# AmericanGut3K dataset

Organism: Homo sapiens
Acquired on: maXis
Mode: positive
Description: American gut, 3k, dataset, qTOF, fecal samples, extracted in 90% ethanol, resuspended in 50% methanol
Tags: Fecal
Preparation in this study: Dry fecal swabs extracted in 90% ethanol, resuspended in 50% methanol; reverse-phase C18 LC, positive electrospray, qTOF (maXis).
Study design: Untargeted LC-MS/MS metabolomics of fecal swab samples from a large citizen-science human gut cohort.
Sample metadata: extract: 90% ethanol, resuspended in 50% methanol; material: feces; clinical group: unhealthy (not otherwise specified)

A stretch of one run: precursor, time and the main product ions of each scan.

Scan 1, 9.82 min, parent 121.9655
121.9660 <1000>, 95.0610 <101>

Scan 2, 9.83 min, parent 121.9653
121.9649 <1000>, 105.0636 <191>, 95.0569 <172>

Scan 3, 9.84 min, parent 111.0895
111.0914 <1000>, 106.0165 <127>, 94.0659 <76>, 85.0756 <106>, 83.0680 <57>

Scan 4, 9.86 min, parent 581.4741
581.4733 <1000>, 579.5579 <100>, 579.4952 <98>, 579.4433 <132>, 579.3772 <108>, 579.2512 <145>, 578.4450 <240>, 380.2234 <100>, 191.0186 <119>, 152.0781 <98>

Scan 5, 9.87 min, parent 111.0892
111.0918 <1000>, 109.0719 <93>, 92.8993 <93>, 91.0067 <84>, 88.0049 <51>, 83.0602 <84>

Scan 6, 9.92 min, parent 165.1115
165.1146 <512>, 149.0880 <84>, 148.0884 <36>, 138.1142 <57>, 124.0870 <1000>, 124.0543 <60>, 123.0751 <56>, 107.0550 <50>, 84.0476 <33>, 83.0583 <69>

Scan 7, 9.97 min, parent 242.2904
229.9954 <837>, 201.0060 <511>, 200.1222 <837>, 198.1307 <1000>, 186.0879 <581>, 173.1230 <465>, 156.1062 <837>, 142.1609 <628>, 85.1010 <884>

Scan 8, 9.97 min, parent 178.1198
178.1227 <1000>, 150.1054 <59>, 137.0707 <64>, 136.0914 <87>, 135.0935 <42>, 131.0612 <50>, 119.0475 <116>, 95.0838 <50>, 91.0519 <45>

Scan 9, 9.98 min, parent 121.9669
122.0949 <102>, 122.0718 <157>, 121.9660 <1000>, 121.0742 <234>

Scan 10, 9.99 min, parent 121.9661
121.9669 <1000>, 105.0591 <213>, 83.0609 <171>, 79.0553 <109>

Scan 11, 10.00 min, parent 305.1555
305.1534 <1000>, 303.3141 <53>, 303.1319 <85>, 257.1249 <34>, 212.2371 <48>, 168.0342 <38>, 92.0628 <75>, 91.0525 <53>

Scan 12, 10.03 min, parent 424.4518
424.4474 <1000>, 422.3372 <75>, 402.3233 <86>, 308.9720 <70>, 295.0157 <77>, 256.2682 <57>, 199.1710 <72>, 191.0508 <59>, 158.9652 <54>, 89.0620 <54>

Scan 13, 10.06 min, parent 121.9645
121.9666 <1000>, 103.9538 <82>

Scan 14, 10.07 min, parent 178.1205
162.1096 <788>, 136.0912 <697>, 136.0486 <1000>, 118.9250 <879>

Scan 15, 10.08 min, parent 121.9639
122.0989 <275>, 122.0665 <56>, 121.9640 <1000>

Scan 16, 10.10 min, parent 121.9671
121.9667 <1000>, 83.0612 <200>

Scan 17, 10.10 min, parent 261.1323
261.1307 <1000>, 259.1349 <72>, 218.1050 <76>, 202.1349 <46>, 160.0869 <65>, 144.9834 <41>, 133.0800 <41>, 124.0849 <69>, 113.9520 <43>, 90.9744 <61>

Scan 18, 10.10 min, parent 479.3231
479.3227 <1000>, 477.2879 <35>, 411.1953 <37>, 331.1558 <25>, 311.1345 <46>, 267.1718 <29>, 266.2766 <32>, 174.1494 <40>, 124.9390 <141>, 98.9838 <165>

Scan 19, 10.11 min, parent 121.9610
98.9500 <1000>, 94.0638 <969>, 83.0577 <937>, 80.9427 <875>

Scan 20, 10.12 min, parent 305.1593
305.1557 <1000>, 303.3096 <62>, 303.1434 <118>, 261.1305 <69>, 212.2347 <178>, 190.0185 <220>, 182.0860 <55>, 151.0138 <45>, 136.0482 <38>, 92.0590 <50>

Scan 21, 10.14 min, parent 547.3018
547.2969 <191>, 545.7917 <99>, 545.4235 <92>, 545.3414 <163>, 544.5147 <92>, 508.9961 <69>, 480.3207 <405>, 479.3190 <1000>, 311.0775 <69>, 184.1695 <74>

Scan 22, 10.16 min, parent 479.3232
479.3229 <1000>, 476.4229 <29>, 419.2306 <46>, 382.0491 <30>, 332.9574 <25>, 311.1346 <102>, 233.0221 <24>, 124.9395 <49>, 104.0094 <34>, 98.9871 <29>

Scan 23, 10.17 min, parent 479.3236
479.3253 <1000>, 477.4114 <22>, 436.3729 <28>, 411.9945 <22>, 311.3047 <49>, 311.1331 <45>, 142.9544 <21>, 124.9401 <57>, 98.9838 <107>, 78.0641 <29>

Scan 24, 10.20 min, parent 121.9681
121.9664 <1000>, 95.0213 <43>

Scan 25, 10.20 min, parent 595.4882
595.4872 <1000>, 578.5863 <65>, 477.2517 <79>, 474.2881 <97>, 390.0189 <65>, 355.1870 <74>, 310.3255 <77>, 308.7190 <82>, 186.9968 <82>, 101.0748 <79>

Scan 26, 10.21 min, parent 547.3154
547.3123 <348>, 545.3681 <176>, 482.3394 <89>, 480.3255 <503>, 479.3210 <1000>, 400.9917 <86>, 311.1353 <192>, 278.1308 <89>, 196.1250 <146>, 116.0680 <89>

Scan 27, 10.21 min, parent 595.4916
595.4909 <1000>, 591.8783 <63>, 560.3039 <91>, 554.8526 <43>, 547.3831 <53>, 474.2903 <42>, 354.0550 <48>, 309.3323 <40>, 226.9584 <106>, 169.0363 <40>

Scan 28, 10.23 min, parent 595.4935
595.4917 <1000>, 593.5688 <32>, 529.0057 <28>, 525.2729 <29>, 516.2751 <28>, 479.3169 <30>, 398.2860 <31>, 327.3361 <31>, 158.9656 <29>, 99.0805 <32>

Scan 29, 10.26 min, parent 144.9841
144.9804 <198>, 132.9615 <11>, 131.9623 <174>, 123.9627 <32>, 122.9671 <23>, 121.9660 <1000>, 121.9421 <14>, 85.0420 <16>

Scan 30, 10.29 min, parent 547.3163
547.3082 <225>, 545.3789 <96>, 544.9171 <76>, 544.3459 <53>, 480.3191 <142>, 479.3236 <1000>, 409.1985 <53>, 233.0287 <62>, 215.1293 <51>, 113.0699 <89>

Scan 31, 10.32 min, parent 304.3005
304.3017 <1000>, 233.1565 <71>, 216.0097 <66>, 213.2418 <134>, 212.2384 <61>, 209.1088 <66>, 190.0204 <136>, 170.0316 <125>, 168.0420 <202>, 104.0140 <68>

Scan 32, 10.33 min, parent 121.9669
121.9668 <1000>, 103.9563 <59>, 98.9468 <71>, 82.9357 <71>

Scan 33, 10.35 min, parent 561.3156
559.5116 <582>, 559.3821 <1000>, 558.4265 <123>, 558.3767 <116>, 515.3177 <140>, 336.0980 <126>, 175.1535 <133>, 157.1301 <123>, 124.0886 <267>, 87.9751 <112>

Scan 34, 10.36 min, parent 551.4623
551.4651 <1000>, 549.3449 <106>, 530.3361 <83>, 513.4506 <95>, 481.3264 <175>, 456.4874 <72>, 205.1143 <77>, 191.0117 <72>, 184.8901 <72>, 136.0890 <95>

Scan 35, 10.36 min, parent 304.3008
304.3033 <1000>, 302.3076 <199>, 216.0115 <204>, 215.0121 <199>, 212.2390 <326>, 170.0303 <177>, 155.9701 <155>, 113.0575 <227>, 91.0534 <442>, 87.9792 <155>

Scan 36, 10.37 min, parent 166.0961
166.0984 <1000>, 150.0689 <45>, 149.0669 <31>, 148.0849 <62>, 138.0685 <38>, 126.0936 <34>, 126.0686 <34>, 125.0768 <67>, 124.0871 <921>, 83.0595 <146>

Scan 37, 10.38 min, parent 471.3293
471.3303 <1000>, 469.4442 <99>, 468.4370 <67>, 453.2364 <78>, 405.0064 <70>, 344.9790 <81>, 334.9830 <64>, 169.0427 <81>, 167.0700 <64>, 151.0623 <67>

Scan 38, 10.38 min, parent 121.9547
122.0941 <64>, 122.0700 <66>, 121.9657 <1000>, 121.9210 <59>

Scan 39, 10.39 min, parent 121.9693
121.9654 <1000>, 105.0704 <70>, 82.0680 <96>

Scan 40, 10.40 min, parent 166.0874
154.8235 <47>, 150.0666 <26>, 149.0668 <34>, 148.0820 <64>, 125.0878 <100>, 125.0723 <92>, 124.0868 <1000>, 85.0387 <30>, 84.0435 <45>, 83.0621 <34>

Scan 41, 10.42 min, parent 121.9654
121.9662 <1000>, 108.9475 <78>

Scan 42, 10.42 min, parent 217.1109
214.9564 <490>, 176.1195 <490>, 176.0833 <372>, 175.1215 <314>, 148.1033 <412>, 80.9463 <1000>

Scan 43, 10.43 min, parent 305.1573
305.1582 <1000>, 303.1393 <116>, 277.1149 <75>, 212.2388 <86>, 190.0199 <233>, 170.0268 <108>, 168.0390 <69>, 153.0210 <111>, 109.0077 <89>, 91.0560 <69>

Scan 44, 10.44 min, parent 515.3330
477.4146 <439>, 458.3439 <368>, 447.1819 <316>, 446.9723 <281>, 400.1389 <1000>, 231.9593 <404>, 158.9639 <351>

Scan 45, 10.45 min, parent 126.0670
126.0674 <1000>, 116.9736 <72>, 98.0676 <132>, 85.0756 <63>, 84.0810 <81>

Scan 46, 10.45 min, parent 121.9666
122.0893 <47>, 122.0488 <60>, 121.9688 <1000>, 121.0720 <63>

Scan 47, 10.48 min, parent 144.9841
144.9826 <311>, 132.9608 <10>, 131.9620 <277>, 123.9619 <19>, 121.9660 <1000>, 86.1227 <13>, 83.9884 <11>

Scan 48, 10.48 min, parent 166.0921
149.0852 <20>, 148.1144 <27>, 148.0893 <84>, 126.0638 <40>, 125.0792 <67>, 124.0877 <1000>, 123.0945 <47>, 123.0636 <30>, 108.0627 <26>

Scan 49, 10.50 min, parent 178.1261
178.1248 <1000>, 161.0866 <50>, 150.0587 <88>, 138.1102 <91>, 135.0819 <105>, 134.0557 <86>, 121.0618 <77>, 119.0484 <119>
